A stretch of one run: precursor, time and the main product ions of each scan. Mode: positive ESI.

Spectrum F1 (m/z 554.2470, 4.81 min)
mass | Relative intensity
----- | -----
148.006 | 9
193.076 | 9
209.141 | 12
214.918 | 10
217.089 | 11
225.985 | 12
232.928 | 11
238.179 | 10
258.997 | 10
259.135 | 10
281.155 | 16
315.191 | 10
362.137 | 13
395.255 | 20
413.161 | 8
413.237 | 9
413.266 | 10
413.302 | 8
426.869 | 9
428.472 | 16
441.176 | 9
442.250 | 11
447.869 | 9
449.545 | 10
471.185 | 10
484.244 | 14
485.212 | 9
493.351 | 14
511.741 | 10
520.220 | 9
520.270 | 12
525.288 | 11
536.031 | 9
536.541 | 9
548.300 | 9
554.246 | 100

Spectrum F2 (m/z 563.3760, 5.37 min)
mass | Relative intensity
----- | -----
110.072 | 12
120.075 | 9
168.865 | 8
174.104 | 12
175.039 | 9
181.004 | 12
186.124 | 15
261.097 | 12
296.891 | 11
299.184 | 14
309.920 | 9
328.881 | 11
335.184 | 11
339.155 | 9
341.032 | 13
360.894 | 8
372.937 | 11
374.278 | 10
388.881 | 14
392.913 | 10
394.858 | 9
395.483 | 14
395.945 | 10
401.777 | 9
402.232 | 16
405.067 | 11
408.820 | 9
416.923 | 12
428.851 | 8
437.069 | 8
451.102 | 15
471.193 | 8
500.178 | 10
506.064 | 11
536.132 | 9
563.378 | 100

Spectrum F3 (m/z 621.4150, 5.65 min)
mass | Relative intensity
----- | -----
97.033 | 9
171.075 | 9
196.889 | 9
227.128 | 12
230.248 | 9
291.164 | 11
293.244 | 8
332.895 | 6
348.929 | 9
352.036 | 7
414.758 | 10
417.085 | 7
420.897 | 9
443.994 | 7
453.981 | 9
479.079 | 8
480.533 | 8
481.322 | 10
492.984 | 9
503.250 | 11
510.073 | 8
510.607 | 7
518.919 | 8
525.852 | 8
540.000 | 9
551.106 | 10
553.006 | 7
559.457 | 7
559.937 | 11
566.338 | 8
577.825 | 7
584.294 | 8
612.200 | 7
618.294 | 7
619.293 | 7
621.420 | 100

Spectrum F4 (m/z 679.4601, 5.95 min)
mass | Relative intensity
----- | -----
115.034 | 10
129.104 | 9
135.015 | 12
135.048 | 10
136.939 | 9
141.078 | 15
166.930 | 11
197.029 | 8
209.112 | 12
213.080 | 8
214.056 | 13
229.133 | 12
240.180 | 8
262.928 | 8
263.202 | 11
267.105 | 10
335.053 | 11
340.071 | 12
344.225 | 12
366.131 | 11
373.236 | 12
385.244 | 10
411.135 | 8
435.213 | 10
451.055 | 8
480.259 | 11
559.255 | 12
562.174 | 11
595.927 | 11
614.977 | 8
639.062 | 15
646.213 | 9
657.357 | 11
658.321 | 9
677.012 | 10
679.459 | 100

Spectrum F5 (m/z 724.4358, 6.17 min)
mass | Relative intensity
----- | -----
124.054 | 9
152.104 | 14
163.021 | 7
188.968 | 7
229.901 | 8
303.130 | 8
309.189 | 9
310.245 | 13
311.928 | 9
317.004 | 11
371.165 | 8
382.246 | 14
383.152 | 10
389.187 | 9
399.064 | 8
403.273 | 7
412.099 | 7
420.282 | 7
437.011 | 9
437.193 | 100
438.198 | 27
440.202 | 9
440.784 | 7
452.843 | 7
455.194 | 11
471.167 | 7
476.898 | 7
488.475 | 8
531.355 | 8
550.975 | 9
559.905 | 7
594.995 | 13
605.275 | 8
629.142 | 7
648.160 | 14
665.548 | 7

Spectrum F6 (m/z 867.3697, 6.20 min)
mass | Relative intensity
----- | -----
138.926 | 3
182.094 | 3
265.098 | 3
265.147 | 3
285.155 | 3
318.148 | 3
349.973 | 3
350.181 | 3
351.011 | 3
355.124 | 4
368.203 | 2
379.178 | 3
397.089 | 2
401.160 | 4
419.199 | 2
435.242 | 2
437.199 | 6
444.246 | 3
451.213 | 2
452.851 | 3
453.166 | 100
454.168 | 35
455.170 | 10
455.249 | 2
456.166 | 3
456.250 | 3
457.287 | 3
484.026 | 2
490.287 | 2
541.900 | 3
619.001 | 3
622.066 | 2
709.104 | 3
796.069 | 2
830.070 | 3
834.193 | 3

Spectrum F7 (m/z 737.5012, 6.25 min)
mass | Relative intensity
----- | -----
116.918 | 9
121.951 | 9
130.106 | 11
176.151 | 10
292.184 | 6
313.088 | 6
317.921 | 6
358.823 | 6
368.944 | 7
370.243 | 9
373.033 | 8
375.147 | 11
376.195 | 6
400.018 | 6
437.194 | 14
451.068 | 10
482.117 | 9
519.785 | 6
533.291 | 9
553.938 | 8
558.184 | 7
568.138 | 6
578.012 | 6
614.110 | 6
653.383 | 6
667.405 | 8
676.143 | 8
683.314 | 13
684.054 | 7
696.169 | 6
703.215 | 7
716.535 | 7
722.154 | 6
735.074 | 8
735.436 | 8
737.502 | 100

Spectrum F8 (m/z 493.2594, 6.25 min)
mass | Relative intensity
----- | -----
104.107 | 12
104.121 | 12
109.028 | 14
119.090 | 14
120.075 | 8
135.078 | 11
141.097 | 9
155.105 | 12
159.073 | 9
179.110 | 8
184.072 | 100
185.076 | 9
192.943 | 10
212.138 | 8
219.208 | 9
224.899 | 11
239.017 | 10
241.102 | 11
247.087 | 9
251.061 | 11
270.809 | 9
306.166 | 8
308.078 | 14
308.127 | 11
317.167 | 11
320.172 | 8
347.090 | 9
352.070 | 8
367.239 | 11
375.182 | 10
385.279 | 15
394.223 | 10
411.058 | 11
433.076 | 12
469.102 | 9
476.069 | 8

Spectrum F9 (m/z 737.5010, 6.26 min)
mass | Relative intensity
----- | -----
131.001 | 12
134.942 | 13
146.980 | 11
168.989 | 13
184.074 | 13
197.049 | 10
245.138 | 12
292.238 | 14
313.848 | 13
331.019 | 12
357.153 | 11
403.089 | 15
423.009 | 11
425.916 | 10
469.159 | 10
482.003 | 11
494.915 | 12
501.001 | 13
546.979 | 13
568.247 | 10
579.255 | 13
582.762 | 14
583.823 | 10
589.066 | 11
602.037 | 10
606.939 | 12
615.096 | 13
640.390 | 15
649.487 | 10
652.997 | 10
675.156 | 13
691.039 | 10
723.062 | 9
726.311 | 10
735.409 | 16
737.503 | 100

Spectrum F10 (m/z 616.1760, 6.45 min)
mass | Relative intensity
----- | -----
92.980 | 8
104.113 | 8
119.090 | 10
151.008 | 8
213.118 | 8
281.755 | 9
284.182 | 7
315.103 | 9
337.273 | 16
363.080 | 7
385.267 | 11
411.264 | 8
439.213 | 8
449.179 | 8
461.249 | 8
481.166 | 8
481.344 | 9
489.103 | 8
517.296 | 7
522.240 | 8
527.285 | 7
528.213 | 8
531.163 | 10
544.133 | 8
553.779 | 8
557.161 | 60
558.171 | 17
558.259 | 9
559.153 | 16
559.199 | 10
573.150 | 7
595.345 | 7
601.160 | 7
613.347 | 8
614.176 | 15
616.177 | 100

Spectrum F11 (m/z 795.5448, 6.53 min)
mass | Relative intensity
----- | -----
118.936 | 7
120.948 | 9
133.085 | 8
233.162 | 11
236.920 | 10
249.904 | 8
268.192 | 7
279.138 | 7
307.935 | 9
337.280 | 7
383.249 | 8
386.173 | 8
464.101 | 7
472.040 | 7
483.261 | 8
486.211 | 8
486.277 | 7
499.076 | 8
518.920 | 7
531.244 | 14
535.561 | 7
538.408 | 7
541.281 | 7
542.340 | 10
561.133 | 7
566.235 | 7
590.323 | 13
595.034 | 7
614.248 | 8
617.168 | 9
620.075 | 8
655.560 | 7
661.151 | 9
671.072 | 8
701.219 | 9
795.541 | 100

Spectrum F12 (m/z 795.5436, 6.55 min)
mass | Relative intensity
----- | -----
143.116 | 8
184.075 | 8
185.081 | 6
214.930 | 7
269.143 | 7
274.989 | 5
307.210 | 5
311.163 | 6
342.984 | 5
359.144 | 6
368.932 | 5
379.294 | 5
381.310 | 5
391.080 | 5
414.831 | 5
437.194 | 7
438.454 | 5
483.266 | 6
531.246 | 5
549.158 | 8
564.038 | 5
569.077 | 6
592.343 | 8
597.131 | 5
611.316 | 5
636.844 | 7
646.128 | 4
656.176 | 5
680.249 | 5
695.126 | 8
708.227 | 5
719.033 | 5
752.101 | 7
788.248 | 5
793.576 | 5
795.545 | 100

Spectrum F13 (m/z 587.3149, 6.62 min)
mass | Relative intensity
----- | -----
52.939 | 8
86.097 | 8
87.089 | 6
104.109 | 63
105.112 | 7
146.981 | 9
180.814 | 7
184.074 | 9
189.108 | 6
227.129 | 9
240.103 | 9
249.047 | 9
299.194 | 8
321.194 | 7
325.172 | 8
329.202 | 7
366.318 | 7
369.700 | 7
385.271 | 9
395.172 | 9
401.323 | 6
462.706 | 10
470.141 | 9
504.183 | 8
522.217 | 8
530.513 | 9
531.248 | 100
531.317 | 16
532.248 | 36
532.373 | 8
545.980 | 7
550.322 | 8
558.786 | 8
568.332 | 6
568.375 | 7
585.347 | 8

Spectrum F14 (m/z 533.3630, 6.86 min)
mass | Relative intensity
----- | -----
89.004 | 6
130.084 | 9
146.982 | 9
162.963 | 7
184.072 | 26
211.970 | 11
258.105 | 9
265.244 | 4
277.172 | 7
292.207 | 7
302.832 | 7
308.109 | 11
329.198 | 11
331.228 | 9
332.191 | 8
349.140 | 10
355.094 | 8
372.158 | 7
390.317 | 5
394.890 | 9
405.163 | 11
437.879 | 6
456.263 | 7
459.244 | 7
459.274 | 6
459.555 | 7
474.201 | 8
475.219 | 5
478.335 | 7
482.893 | 10
487.127 | 6
503.165 | 5
504.454 | 7
509.193 | 8
531.364 | 7
533.367 | 100

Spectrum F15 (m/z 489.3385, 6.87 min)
mass | Relative intensity
----- | -----
68.009 | 18
118.099 | 10
176.077 | 10
188.038 | 11
201.129 | 13
209.940 | 7
242.035 | 12
243.047 | 9
286.045 | 7
287.095 | 9
287.119 | 11
288.994 | 9
289.150 | 7
307.259 | 13
365.146 | 22
366.146 | 9
383.097 | 14
383.149 | 13
401.052 | 11
401.159 | 11
402.179 | 9
403.169 | 11
410.111 | 7
412.215 | 10
419.180 | 37
419.459 | 8
420.187 | 9
420.237 | 7
437.190 | 11
438.179 | 10
440.174 | 10
442.195 | 9
443.191 | 9
451.152 | 8
460.199 | 14
489.339 | 100

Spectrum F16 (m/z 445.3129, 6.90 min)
mass | Relative intensity
----- | -----
89.057 | 6
105.034 | 5
109.098 | 13
135.115 | 10
136.930 | 12
137.021 | 18
140.067 | 10
142.945 | 8
145.065 | 12
148.088 | 9
163.036 | 13
172.947 | 10
206.207 | 6
223.928 | 9
229.151 | 8
231.093 | 10
257.225 | 10
274.024 | 7
292.792 | 10
297.144 | 10
315.876 | 8
329.974 | 12
342.031 | 10
373.344 | 9
383.078 | 9
383.182 | 9
386.142 | 12
399.231 | 10
401.156 | 11
402.806 | 9
417.995 | 8
419.184 | 10
437.185 | 16
442.350 | 8
445.310 | 100

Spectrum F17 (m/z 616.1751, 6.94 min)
mass | Relative intensity
----- | -----
136.914 | 10
219.067 | 9
275.078 | 13
289.089 | 9
296.032 | 8
322.239 | 12
347.149 | 12
361.294 | 9
411.304 | 12
413.306 | 12
420.127 | 9
437.668 | 9
444.150 | 10
458.223 | 8
469.043 | 12
475.229 | 13
482.270 | 8
485.273 | 10
498.366 | 15
515.886 | 14
518.332 | 8
520.252 | 9
526.136 | 11
537.260 | 9
547.198 | 11
555.155 | 17
556.120 | 8
557.162 | 19
558.100 | 8
558.169 | 21
572.139 | 9
573.362 | 17
596.155 | 9
601.150 | 9
614.182 | 20
616.175 | 100

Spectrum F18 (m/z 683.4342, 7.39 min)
mass | Relative intensity
----- | -----
142.983 | 10
165.099 | 9
174.118 | 11
184.068 | 9
232.844 | 10
253.034 | 6
263.847 | 12
284.987 | 11
301.136 | 21
302.978 | 9
307.228 | 11
327.157 | 8
339.162 | 11
351.287 | 8
355.105 | 7
370.262 | 7
371.179 | 8
375.194 | 10
395.183 | 7
395.214 | 9
412.159 | 7
429.101 | 7
440.154 | 6
447.108 | 8
454.219 | 6
484.337 | 7
487.224 | 9
521.763 | 8
542.262 | 12
579.322 | 7
582.278 | 11
601.131 | 7
629.566 | 7
635.130 | 7
641.236 | 7
683.434 | 100

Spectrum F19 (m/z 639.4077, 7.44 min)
mass | Relative intensity
----- | -----
119.086 | 12
165.094 | 10
194.945 | 9
209.112 | 10
211.173 | 9
230.010 | 9
231.033 | 11
248.896 | 9
251.992 | 10
252.210 | 11
288.070 | 12
301.136 | 9
303.192 | 9
304.974 | 9
317.121 | 9
318.872 | 13
330.990 | 9
357.210 | 10
358.097 | 9
360.154 | 11
361.211 | 10
363.245 | 12
364.118 | 9
366.843 | 9
370.259 | 14
373.152 | 9
415.240 | 9
487.275 | 9
487.755 | 11
526.288 | 9
581.114 | 9
593.809 | 13
599.310 | 11
623.293 | 11
636.314 | 12
639.409 | 100

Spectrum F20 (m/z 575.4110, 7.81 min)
mass | Relative intensity
----- | -----
143.014 | 9
171.114 | 12
175.139 | 10
213.005 | 11
227.128 | 14
246.974 | 13
248.902 | 8
251.052 | 8
300.891 | 8
301.143 | 7
309.189 | 8
330.195 | 8
331.196 | 7
333.908 | 7
342.131 | 8
345.244 | 7
349.223 | 8
351.261 | 12
359.151 | 6
365.231 | 11
371.167 | 8
385.178 | 8
432.994 | 7
447.113 | 12
450.321 | 7
456.335 | 8
515.372 | 9
517.382 | 8
518.110 | 7
527.185 | 10
531.365 | 9
558.391 | 8
561.336 | 7
573.400 | 13
573.438 | 7
575.415 | 100

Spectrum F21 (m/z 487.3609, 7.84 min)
mass | Relative intensity
----- | -----
95.081 | 13
112.088 | 12
137.095 | 17
138.135 | 11
144.004 | 13
147.117 | 17
155.007 | 16
195.050 | 11
203.020 | 14
221.022 | 10
232.149 | 11
235.124 | 11
242.023 | 12
245.007 | 10
248.962 | 21
326.169 | 12
333.363 | 20
337.199 | 11
339.038 | 10
343.223 | 9
350.063 | 10
358.816 | 11
359.656 | 9
361.283 | 15
363.299 | 21
389.085 | 14
401.212 | 16
426.688 | 11
437.181 | 11
442.840 | 11
456.344 | 12
466.206 | 10
470.335 | 15
483.585 | 14
485.341 | 22
487.358 | 100

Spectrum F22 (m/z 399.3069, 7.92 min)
mass | Relative intensity
----- | -----
104.073 | 10
105.071 | 8
131.088 | 12
135.911 | 11
136.064 | 8
145.112 | 11
146.997 | 7
147.120 | 11
166.076 | 9
169.095 | 7
175.132 | 10
185.130 | 7
186.949 | 9
187.115 | 7
209.126 | 7
213.998 | 10
229.161 | 10
237.220 | 8
239.263 | 9
251.184 | 9
255.116 | 10
265.184 | 9
267.206 | 10
293.234 | 11
296.323 | 8
297.292 | 7
307.158 | 8
311.237 | 7
325.147 | 9
343.231 | 8
355.218 | 9
355.255 | 8
357.210 | 8
359.264 | 11
380.332 | 8
399.307 | 100

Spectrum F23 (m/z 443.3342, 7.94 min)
mass | Relative intensity
----- | -----
98.009 | 5
124.944 | 8
127.070 | 7
142.954 | 12
157.014 | 11
164.925 | 7
167.087 | 9
180.902 | 11
183.034 | 11
183.066 | 7
184.044 | 6
202.887 | 8
212.031 | 6
219.176 | 10
242.168 | 10
247.162 | 7
268.009 | 10
279.115 | 11
307.266 | 6
309.196 | 9
312.388 | 15
320.980 | 7
321.233 | 11
321.280 | 9
326.183 | 7
334.700 | 11
345.222 | 7
349.193 | 5
353.235 | 9
365.413 | 5
385.178 | 7
395.064 | 5
401.167 | 7
401.188 | 7
405.203 | 8
443.334 | 100

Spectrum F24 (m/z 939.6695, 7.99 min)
mass | Relative intensity
----- | -----
209.112 | 8
227.206 | 7
228.893 | 5
243.020 | 5
260.863 | 8
307.046 | 6
355.281 | 6
367.117 | 5
378.303 | 6
394.155 | 6
401.263 | 7
403.269 | 6
419.191 | 6
421.216 | 5
425.100 | 5
425.150 | 6
425.266 | 36
426.279 | 10
463.249 | 7
483.252 | 6
499.182 | 9
514.704 | 7
516.428 | 6
535.064 | 5
537.396 | 100
537.451 | 9
537.587 | 5
538.399 | 29
539.266 | 7
539.331 | 6
539.399 | 13
540.390 | 6
540.428 | 6
661.324 | 5
699.304 | 6
867.257 | 5

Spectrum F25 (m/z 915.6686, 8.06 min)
mass | Relative intensity
----- | -----
112.895 | 5
117.094 | 4
173.115 | 4
184.101 | 3
186.781 | 3
231.844 | 4
258.873 | 3
298.181 | 4
366.394 | 3
371.200 | 5
371.285 | 4
399.220 | 3
401.267 | 12
402.266 | 7
405.720 | 3
417.247 | 3
426.163 | 4
441.214 | 4
471.198 | 5
476.191 | 3
531.214 | 4
535.015 | 3
536.869 | 3
537.247 | 5
537.304 | 4
537.395 | 100
538.210 | 5
538.399 | 55
539.391 | 6
540.376 | 5
540.412 | 4
559.346 | 4
562.288 | 3
575.339 | 3
589.124 | 4
605.393 | 4

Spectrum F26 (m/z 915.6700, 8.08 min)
mass | Relative intensity
----- | -----
142.942 | 5
164.920 | 4
175.898 | 4
193.001 | 6
211.097 | 5
282.884 | 4
331.004 | 5
337.842 | 4
339.316 | 5
346.238 | 4
377.260 | 5
379.216 | 4
401.168 | 4
401.264 | 12
402.273 | 6
403.266 | 5
403.356 | 4
417.229 | 4
417.731 | 5
442.973 | 4
446.222 | 4
493.117 | 4
500.253 | 4
533.135 | 4
535.915 | 5
536.725 | 4
537.188 | 4
537.394 | 100
538.314 | 7
538.397 | 46
538.737 | 5
539.385 | 7
539.406 | 10
540.035 | 5
540.403 | 4
589.538 | 5

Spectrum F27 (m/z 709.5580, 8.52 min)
mass | Relative intensity
----- | -----
86.099 | 3
140.904 | 2
146.092 | 2
184.074 | 6
185.076 | 2
194.135 | 3
197.099 | 2
198.054 | 3
219.111 | 3
235.063 | 3
281.078 | 3
286.951 | 3
292.136 | 2
310.063 | 2
317.135 | 3
343.232 | 2
350.171 | 3
351.252 | 6
352.257 | 4
353.217 | 5
353.266 | 100
354.269 | 25
355.272 | 8
358.835 | 2
363.269 | 3
368.906 | 3
371.162 | 2
377.304 | 5
378.298 | 4
378.911 | 3
379.281 | 96
379.356 | 6
379.392 | 3
380.284 | 26
381.287 | 5
553.012 | 3

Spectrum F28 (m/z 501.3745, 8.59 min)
mass | Relative intensity
----- | -----
109.105 | 5
133.101 | 8
140.072 | 6
140.991 | 6
142.952 | 9
160.962 | 7
167.051 | 7
176.986 | 5
188.952 | 5
193.079 | 5
235.133 | 6
235.206 | 6
247.021 | 8
261.081 | 4
273.061 | 6
321.216 | 7
341.194 | 5
343.196 | 6
351.153 | 7
353.964 | 5
355.214 | 6
361.264 | 6
414.212 | 6
435.247 | 5
437.697 | 8
438.117 | 6
441.304 | 9
443.217 | 5
457.264 | 5
463.968 | 7
477.280 | 4
477.510 | 9
486.312 | 6
499.192 | 5
499.241 | 5
501.377 | 100

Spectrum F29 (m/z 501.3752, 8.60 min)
mass | Relative intensity
----- | -----
130.100 | 13
135.119 | 11
142.950 | 15
187.142 | 11
219.050 | 10
239.257 | 9
248.085 | 8
256.941 | 7
263.067 | 12
270.224 | 7
276.121 | 9
287.240 | 6
289.316 | 8
313.274 | 8
343.179 | 9
363.277 | 7
366.204 | 4
408.109 | 7
409.231 | 5
413.217 | 6
421.249 | 8
440.333 | 11
441.393 | 10
447.188 | 6
462.000 | 4
465.241 | 7
469.267 | 8
470.546 | 5
491.547 | 6
499.360 | 8
501.374 | 100

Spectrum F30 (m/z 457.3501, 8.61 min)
mass | Relative intensity
----- | -----
96.055 | 8
109.109 | 15
123.117 | 9
125.133 | 7
132.098 | 10
135.115 | 8
178.871 | 10
195.106 | 11
198.993 | 7
227.179 | 7
229.926 | 7
236.972 | 6
256.257 | 8
260.215 | 11
277.030 | 6
279.969 | 6
301.147 | 8
303.199 | 8
327.186 | 11
339.983 | 7
343.179 | 7
343.293 | 8
352.275 | 6
353.231 | 11
355.244 | 9
374.309 | 5
377.260 | 10
406.308 | 6
409.118 | 7
411.284 | 5
415.317 | 16
417.313 | 6
439.062 | 6
449.937 | 11
455.189 | 10
457.353 | 100

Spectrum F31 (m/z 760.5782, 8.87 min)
mass | Relative intensity
----- | -----
120.965 | 6
124.999 | 13
177.131 | 5
183.977 | 5
184.073 | 100
185.073 | 5
185.888 | 5
186.072 | 6
229.007 | 6
243.097 | 5
243.287 | 6
247.117 | 5
249.910 | 6
273.002 | 7
299.225 | 5
306.960 | 6
321.134 | 6
346.276 | 7
347.094 | 6
355.177 | 5
399.212 | 5
402.220 | 6
460.072 | 6
476.286 | 6
487.211 | 5
492.989 | 5
537.403 | 10
549.121 | 6
574.300 | 5
646.436 | 5
652.988 | 5
659.450 | 6
661.631 | 5
757.546 | 5
758.574 | 6
760.581 | 10

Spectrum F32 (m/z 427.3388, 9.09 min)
mass | Relative intensity
----- | -----
95.085 | 16
97.102 | 12
109.100 | 12
121.099 | 10
145.058 | 15
157.014 | 11
170.990 | 14
175.011 | 15
184.881 | 10
194.923 | 11
205.965 | 13
208.208 | 10
209.101 | 19
215.041 | 14
227.140 | 11
237.116 | 9
266.178 | 8
292.129 | 9
295.144 | 8
301.150 | 9
309.221 | 10
311.307 | 7
324.335 | 16
343.942 | 8
344.141 | 14
346.779 | 16
351.195 | 13
352.175 | 11
363.334 | 9
366.177 | 15
386.189 | 9
387.225 | 8
425.148 | 9
425.305 | 11
425.355 | 7
427.334 | 100

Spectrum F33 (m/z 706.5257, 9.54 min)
mass | Relative intensity
----- | -----
101.095 | 11
108.087 | 15
117.091 | 22
125.006 | 15
159.135 | 15
175.135 | 12
176.135 | 13
181.957 | 11
184.074 | 100
185.080 | 16
186.079 | 14
233.200 | 15
255.097 | 14
262.200 | 14
270.698 | 11
278.193 | 12
284.819 | 12
291.217 | 26
292.227 | 11
332.206 | 12
358.767 | 16
369.788 | 13
371.169 | 11
380.937 | 12
391.209 | 11
525.379 | 14
535.455 | 13
537.384 | 11
567.370 | 11
586.526 | 11
613.199 | 12
684.013 | 11
686.073 | 13
703.526 | 11
704.518 | 34
704.681 | 15

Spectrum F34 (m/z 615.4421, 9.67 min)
mass | Relative intensity
----- | -----
87.044 | 9
101.101 | 7
122.866 | 10
125.137 | 9
171.900 | 11
183.069 | 9
190.905 | 11
210.105 | 11
237.082 | 10
257.094 | 7
263.160 | 7
283.198 | 7
309.140 | 7
311.290 | 7
321.123 | 7
351.217 | 7
372.200 | 8
375.329 | 7
377.160 | 7
408.266 | 8
415.269 | 9
427.239 | 8
429.328 | 7
445.718 | 7
450.372 | 9
456.166 | 8
456.930 | 12
511.044 | 8
516.406 | 10
558.166 | 13
594.608 | 7
595.486 | 7
612.319 | 8
612.904 | 7
613.889 | 8
615.445 | 100

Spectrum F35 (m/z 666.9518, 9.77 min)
mass | Relative intensity
----- | -----
87.042 | 49
108.088 | 36
117.091 | 29
145.090 | 29
157.122 | 31
176.135 | 29
200.128 | 40
229.135 | 40
233.178 | 48
258.166 | 34
261.166 | 39
267.103 | 30
279.192 | 37
287.176 | 40
319.215 | 36
320.219 | 31
322.228 | 32
327.179 | 32
341.184 | 33
357.152 | 32
377.252 | 31
400.193 | 30
400.233 | 43
435.314 | 29
475.293 | 46
482.916 | 29
516.320 | 30
551.325 | 31
607.375 | 30
608.439 | 36
650.283 | 35
653.572 | 33
661.544 | 34
663.455 | 36
664.464 | 100
665.418 | 40

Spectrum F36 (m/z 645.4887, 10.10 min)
mass | Relative intensity
----- | -----
111.124 | 13
115.073 | 11
123.117 | 14
141.958 | 13
153.045 | 10
153.121 | 12
155.013 | 10
157.124 | 10
177.115 | 8
208.104 | 13
223.123 | 10
264.151 | 11
293.180 | 11
295.188 | 13
297.285 | 7
311.125 | 10
317.196 | 11
335.151 | 11
344.768 | 7
347.261 | 9
360.158 | 10
371.158 | 8
375.332 | 8
399.160 | 10
406.313 | 7
415.253 | 9
435.309 | 11
477.224 | 8
488.247 | 9
571.455 | 8
589.462 | 9
603.019 | 8
615.308 | 9
627.359 | 10
643.397 | 8
645.491 | 100

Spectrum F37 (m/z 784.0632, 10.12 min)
mass | Relative intensity
----- | -----
102.940 | 10
120.134 | 11
123.090 | 14
124.086 | 100
125.091 | 18
173.115 | 10
175.136 | 17
176.135 | 11
184.028 | 10
184.078 | 34
185.087 | 10
185.111 | 11
186.123 | 20
187.120 | 13
214.144 | 11
215.146 | 24
216.150 | 9
222.227 | 10
233.177 | 17
244.166 | 11
246.138 | 10
248.160 | 11
261.171 | 10
273.697 | 10
302.210 | 9
308.805 | 12
343.146 | 12
458.308 | 11
551.354 | 11
614.195 | 10
663.460 | 15
664.454 | 18
665.482 | 14
780.556 | 12
781.536 | 11
781.574 | 13

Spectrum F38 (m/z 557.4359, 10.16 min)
mass | Relative intensity
----- | -----
81.071 | 14
129.052 | 7
133.084 | 9
134.091 | 9
166.101 | 9
184.887 | 22
208.167 | 13
221.007 | 7
226.750 | 10
230.990 | 14
243.134 | 8
268.103 | 9
283.091 | 8
297.178 | 8
301.143 | 9
331.181 | 8
344.173 | 8
361.271 | 11
365.887 | 10
371.158 | 14
373.305 | 7
387.244 | 8
390.346 | 10
399.234 | 10
415.231 | 10
441.297 | 10
450.295 | 8
457.082 | 8
485.356 | 8
497.380 | 9
522.434 | 10
553.932 | 9
554.386 | 8
554.536 | 9
555.449 | 10
557.436 | 100

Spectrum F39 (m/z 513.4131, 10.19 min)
mass | Relative intensity
----- | -----
116.030 | 7
171.973 | 5
197.093 | 5
208.879 | 5
238.023 | 5
249.216 | 6
256.260 | 6
273.791 | 6
283.271 | 9
284.270 | 7
289.103 | 6
299.191 | 5
344.012 | 6
344.141 | 4
345.259 | 5
350.747 | 5
361.343 | 6
366.915 | 4
372.162 | 7
372.197 | 8
375.872 | 6
383.121 | 4
383.319 | 6
401.295 | 4
409.275 | 4
441.235 | 4
453.791 | 5
459.270 | 6
461.074 | 5
469.367 | 5
473.086 | 6
477.337 | 5
477.432 | 6
505.813 | 5
511.130 | 5
513.412 | 100

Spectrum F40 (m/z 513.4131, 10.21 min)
mass | Relative intensity
----- | -----
96.918 | 6
97.067 | 5
102.091 | 9
131.086 | 6
148.978 | 6
161.096 | 7
176.083 | 7
179.143 | 5
181.963 | 5
190.911 | 5
191.038 | 5
194.998 | 6
243.076 | 8
251.125 | 8
268.808 | 7
284.813 | 5
315.206 | 7
336.795 | 7
341.264 | 5
341.775 | 6
343.762 | 10
347.328 | 6
363.005 | 7
363.789 | 9
371.159 | 5
373.172 | 6
373.229 | 7
418.655 | 7
428.230 | 5
458.343 | 5
469.326 | 8
470.332 | 5
485.392 | 6
511.414 | 6
511.458 | 6
513.411 | 100

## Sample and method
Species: Mus musculus
Instrument: maXis
Run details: genotype: germ free; extract: ethanol-water (9:1); method: extraction ethanol-water (9:1); C18 positive ESI; sex: female; health: healthy
Study: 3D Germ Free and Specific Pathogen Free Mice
